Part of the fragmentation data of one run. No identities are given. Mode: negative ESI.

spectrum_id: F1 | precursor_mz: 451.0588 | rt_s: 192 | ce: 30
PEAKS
135.0455: 0.032;
173.0467: 0.032;
179.0358: 0.024;
191.0558: 1.000
$$$$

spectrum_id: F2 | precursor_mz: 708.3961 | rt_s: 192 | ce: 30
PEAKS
173.0453: 0.114;
174.0486: 0.040;
179.0348: 0.100;
180.0391: 0.041;
191.0560: 1.000;
191.1415: 0.034;
192.0591: 0.281;
353.0883: 0.232;
354.0913: 0.212
$$$$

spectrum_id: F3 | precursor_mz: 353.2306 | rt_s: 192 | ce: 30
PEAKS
127.0397: 0.034;
135.0447: 0.119;
173.0452: 0.078;
179.0346: 0.039;
191.0559: 1.000
$$$$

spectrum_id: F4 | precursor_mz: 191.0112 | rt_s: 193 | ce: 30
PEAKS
108.0209: 1.000;
109.0297: 0.705;
127.0399: 0.871
$$$$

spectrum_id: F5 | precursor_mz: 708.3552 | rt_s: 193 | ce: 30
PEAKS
173.0452: 0.128;
174.0485: 0.037;
179.0349: 0.091;
180.0381: 0.034;
191.0560: 1.000;
191.1501: 0.023;
192.0594: 0.268;
353.0882: 0.221;
354.0915: 0.214
$$$$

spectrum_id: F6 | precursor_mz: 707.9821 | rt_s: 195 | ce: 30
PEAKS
173.0452: 0.147;
174.0485: 0.036;
179.0343: 0.090;
180.0381: 0.037;
191.0559: 1.000;
191.1405: 0.026;
191.1495: 0.024;
192.0594: 0.307;
353.0883: 0.282;
354.0914: 0.273
$$$$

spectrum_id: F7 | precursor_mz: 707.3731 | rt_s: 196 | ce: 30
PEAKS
173.0452: 0.145;
179.0348: 0.107;
191.0560: 1.000;
191.1528: 0.021;
353.0884: 0.382;
353.2063: 0.021
$$$$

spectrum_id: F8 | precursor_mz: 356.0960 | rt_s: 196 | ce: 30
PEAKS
191.0559: 0.977;
192.0571: 0.800;
193.0595: 1.000;
194.0647: 0.708
$$$$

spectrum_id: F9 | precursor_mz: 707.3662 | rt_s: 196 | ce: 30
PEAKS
173.0453: 0.145;
179.0348: 0.096;
191.0560: 1.000;
191.1524: 0.024;
353.0883: 0.383;
353.2023: 0.021
$$$$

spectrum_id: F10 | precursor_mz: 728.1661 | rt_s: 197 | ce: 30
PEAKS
191.0553: 1.000;
192.0605: 0.401;
353.0864: 0.471;
354.0891: 0.267;
408.0150: 0.284;
461.0592: 0.471;
728.1563: 0.788
$$$$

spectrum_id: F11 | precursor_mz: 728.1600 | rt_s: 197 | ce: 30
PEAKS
191.0554: 1.000;
353.0890: 0.132;
381.0906: 0.124;
576.7964: 0.097;
728.1566: 0.442
$$$$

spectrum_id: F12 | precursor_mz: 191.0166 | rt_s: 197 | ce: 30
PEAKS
108.0219: 0.677;
109.0281: 0.461;
127.0389: 1.000
$$$$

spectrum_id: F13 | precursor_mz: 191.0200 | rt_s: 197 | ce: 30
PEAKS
108.0209: 0.877;
111.0078: 1.000;
127.0382: 0.608
$$$$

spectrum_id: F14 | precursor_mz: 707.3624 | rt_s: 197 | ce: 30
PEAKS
173.0451: 0.140;
179.0351: 0.100;
191.0560: 1.000;
191.1392: 0.023;
191.1495: 0.022;
353.0882: 0.403
$$$$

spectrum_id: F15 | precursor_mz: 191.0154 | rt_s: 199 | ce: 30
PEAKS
108.0213: 1.000
$$$$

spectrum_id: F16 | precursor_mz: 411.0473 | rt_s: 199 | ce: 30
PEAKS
135.0436: 0.536;
179.0361: 0.778;
191.0557: 0.622;
201.0177: 0.371;
375.0670: 1.000
$$$$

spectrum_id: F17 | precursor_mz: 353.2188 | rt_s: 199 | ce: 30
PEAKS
127.0397: 0.034;
135.0448: 0.093;
161.0243: 0.021;
173.0455: 0.059;
179.0346: 0.031;
191.0559: 1.000
$$$$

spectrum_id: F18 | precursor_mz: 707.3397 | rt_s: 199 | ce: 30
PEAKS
173.0452: 0.127;
179.0345: 0.104;
191.0560: 1.000;
191.1369: 0.026;
191.1491: 0.024;
353.0881: 0.430
$$$$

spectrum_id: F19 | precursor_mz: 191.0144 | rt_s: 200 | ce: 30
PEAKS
127.0417: 1.000
$$$$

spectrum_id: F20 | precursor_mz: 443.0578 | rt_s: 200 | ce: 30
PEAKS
161.0240: 0.369;
179.0341: 0.510;
191.0547: 1.000;
201.0173: 0.336;
375.0729: 0.396
$$$$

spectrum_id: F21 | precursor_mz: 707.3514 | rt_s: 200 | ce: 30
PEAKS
173.0452: 0.129;
179.0351: 0.103;
191.0561: 1.000;
191.1344: 0.032;
353.0885: 0.427
$$$$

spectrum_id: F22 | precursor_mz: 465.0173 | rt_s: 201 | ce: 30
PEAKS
191.0567: 1.000;
192.9966: 0.474;
201.0155: 0.220;
375.0689: 0.223
$$$$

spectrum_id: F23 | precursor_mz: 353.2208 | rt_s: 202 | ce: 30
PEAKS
127.0397: 0.037;
135.0448: 0.102;
161.0243: 0.023;
173.0452: 0.067;
179.0347: 0.033;
191.0559: 1.000;
191.1398: 0.024;
191.1492: 0.023
$$$$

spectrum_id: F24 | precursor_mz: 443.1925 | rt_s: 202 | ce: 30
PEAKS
179.0334: 0.617;
201.0147: 0.519;
375.0714: 1.000;
443.1946: 0.942
$$$$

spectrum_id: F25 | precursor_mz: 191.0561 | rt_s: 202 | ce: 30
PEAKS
109.0283: 1.000;
191.0556: 0.968
$$$$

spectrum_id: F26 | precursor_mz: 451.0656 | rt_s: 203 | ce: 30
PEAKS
191.0558: 1.000;
289.6393: 0.047
$$$$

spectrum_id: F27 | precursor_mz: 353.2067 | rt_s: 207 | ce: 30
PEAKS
111.0446: 0.025;
127.0393: 0.043;
135.0449: 0.078;
173.0451: 0.060;
179.0349: 0.024;
191.0559: 1.000;
191.1348: 0.027;
191.1477: 0.026
$$$$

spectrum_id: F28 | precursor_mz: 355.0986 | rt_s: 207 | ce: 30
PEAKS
160.0181: 0.339;
161.0231: 0.217;
175.0426: 0.540;
191.0546: 0.577;
192.0594: 0.595;
193.0603: 1.000
$$$$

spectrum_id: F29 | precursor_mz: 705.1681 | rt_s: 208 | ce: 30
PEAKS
191.0560: 0.655;
339.0537: 0.831;
513.1038: 1.000
$$$$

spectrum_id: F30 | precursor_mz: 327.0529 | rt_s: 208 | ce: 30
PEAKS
118.9422: 1.000;
267.0305: 0.696
$$$$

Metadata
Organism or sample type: Ipomoea batatas
Acquired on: Shimadzu LCMS-9030
Preparation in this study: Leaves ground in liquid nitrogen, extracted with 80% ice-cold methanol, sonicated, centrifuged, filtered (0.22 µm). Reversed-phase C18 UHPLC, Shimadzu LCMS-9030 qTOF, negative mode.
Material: leaves
Strain: Blesbok
Extract: 80% methanol
Method: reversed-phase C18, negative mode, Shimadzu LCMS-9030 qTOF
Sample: chromatography: Reversed phase; Shim pack Velox C18 (100 x 2.1 mm, 2.7 um)
Project: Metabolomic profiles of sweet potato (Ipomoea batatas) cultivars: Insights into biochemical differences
